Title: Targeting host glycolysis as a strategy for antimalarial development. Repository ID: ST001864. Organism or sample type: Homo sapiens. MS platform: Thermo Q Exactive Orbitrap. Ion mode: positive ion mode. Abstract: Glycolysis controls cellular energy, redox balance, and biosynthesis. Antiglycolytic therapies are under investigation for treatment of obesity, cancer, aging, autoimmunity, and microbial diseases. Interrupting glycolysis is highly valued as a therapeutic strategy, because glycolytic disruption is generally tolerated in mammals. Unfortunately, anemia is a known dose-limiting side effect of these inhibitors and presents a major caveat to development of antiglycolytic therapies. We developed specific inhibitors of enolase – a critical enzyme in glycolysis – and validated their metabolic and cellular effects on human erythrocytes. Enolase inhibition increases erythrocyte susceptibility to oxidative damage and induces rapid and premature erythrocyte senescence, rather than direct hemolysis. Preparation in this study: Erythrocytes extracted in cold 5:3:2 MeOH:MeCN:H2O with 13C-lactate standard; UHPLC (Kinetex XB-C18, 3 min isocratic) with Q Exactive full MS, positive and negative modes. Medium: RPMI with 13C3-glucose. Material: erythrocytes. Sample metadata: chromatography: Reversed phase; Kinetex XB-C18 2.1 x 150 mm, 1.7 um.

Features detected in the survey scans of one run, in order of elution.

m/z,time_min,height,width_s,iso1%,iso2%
255.063,1.13,1.8e5,10,-,-
207.078,1.13,1.8e5,10,-,-
154.134,1.13,1.6e5,4,-,-
237.146,1.13,1.2e5,10,-,-
69.265,1.14,2.9e5,4,-,-
207.989,1.14,2.6e5,3,-,-
203.150,1.14,2.6e5,3,-,-
262.140,1.14,1.5e5,4,-,-
484.276,1.14,1.3e5,3,-,-
87.092,1.15,3.3e5,5,-,-
111.021,1.15,3.0e5,6,-,-
116.972,1.15,2.3e5,4,-,-
192.999,1.15,2.1e5,3,-,-
94.066,1.15,2.0e5,3,-,-
171.993,1.15,1.8e5,4,-,-
205.086,1.15,1.7e5,4,-,-
244.111,1.15,1.5e5,3,-,-
100.511,1.16,3.1e5,5,-,-
141.959,1.16,3.0e5,4,-,-
535.119,1.16,3.0e5,4,-,-
145.097,1.16,2.9e5,9,-,-
98.513,1.16,2.9e5,5,-,-
177.055,1.16,2.7e5,4,-,-
135.945,1.16,2.1e5,4,-,-
496.178,1.16,2.0e5,4,-,-
143.959,1.16,1.9e5,3,-,-
141.066,1.17,3.4e5,4,-,-
249.206,1.17,3.3e5,4,-,-
73.066,1.17,3.3e5,4,-,-
309.130,1.17,2.9e5,3,-,-
127.076,1.17,2.8e5,4,-,-
101.080,1.17,2.8e5,4,-,-
454.162,1.17,2.8e5,3,-,-
371.101,1.17,2.7e5,4,-,-
157.122,1.17,2.5e5,3,-,-
141.036,1.17,2.4e5,3,-,-
235.205,1.17,2.3e5,4,-,-
72.057,1.17,2.1e5,3,-,-
124.040,1.17,2.1e5,4,-,-
221.095,1.17,2.0e5,3,-,-
171.076,1.17,1.9e5,3,-,-
72.045,1.17,1.6e5,3,-,-
107.951,1.17,1.6e5,4,-,-
171.138,1.17,1.5e5,3,-,-
281.063,1.17,1.3e5,3,-,-
148.004,1.18,3.4e5,3,-,-
205.082,1.18,3.4e5,3,-,-
216.063,1.18,3.4e5,3,-,-
115.051,1.18,3.1e5,4,-,-
113.060,1.18,3.0e5,4,-,-
143.107,1.18,2.9e5,4,-,-
151.112,1.18,2.9e5,4,-,-
173.129,1.18,2.9e5,4,-,-
238.048,1.18,2.7e5,3,-,-
89.060,1.18,2.7e5,4,-,-
125.096,1.18,2.6e5,4,-,-
282.997,1.18,2.6e5,3,-,-
95.086,1.18,2.4e5,4,-,-
187.108,1.18,2.2e5,3,-,-
157.134,1.18,2.2e5,4,-,-
117.091,1.18,2.1e5,4,-,-
161.096,1.18,2.1e5,4,-,-
141.091,1.18,2.0e5,3,-,-
113.097,1.18,1.9e5,4,-,-
123.117,1.18,1.7e5,4,-,-
117.055,1.18,1.6e5,3,-,-
69.046,1.18,1.4e5,4,-,-
348.111,1.19,3.4e5,3,-,-
95.017,1.19,3.1e5,4,-,-
99.081,1.19,2.8e5,4,-,-
173.092,1.19,2.5e5,3,-,-
111.081,1.19,2.3e5,3,-,-
155.107,1.19,2.3e5,4,-,-
195.174,1.19,2.2e5,4,-,-
99.056,1.19,2.1e5,4,-,-
145.134,1.19,2.1e5,4,-,-
207.175,1.19,1.9e5,4,-,-
237.091,1.19,1.7e5,4,-,-
111.056,1.19,1.7e5,3,-,-
157.097,1.19,1.2e5,4,-,-
144.081,1.24,2.6e5,4,-,-
142.030,1.25,2.6e5,5,-,-
165.003,1.25,2.2e5,8,-,-
254.096,1.28,2.1e5,7,-,-
394.023,1.29,2.5e5,4,-,-
160.031,1.29,2.2e5,3,-,-
252.924,1.31,2.2e5,6,-,-
225.950,1.33,2.3e5,4,-,-
146.509,1.33,2.1e5,4,-,-
219.973,1.35,2.7e5,13,-,-
232.956,1.35,2.5e5,9,-,-
310.969,1.36,2.3e5,6,-,-
327.882,1.36,2.3e5,8,-,-
191.066,1.36,2.1e5,7,-,-
250.991,1.36,2.1e5,6,-,-
273.999,1.37,2.2e5,5,-,-
217.014,1.37,2.0e5,11,-,-
233.079,1.37,1.9e5,9,-,-
65.002,1.38,3.3e5,13,-,-
431.073,1.38,2.0e5,7,-,-
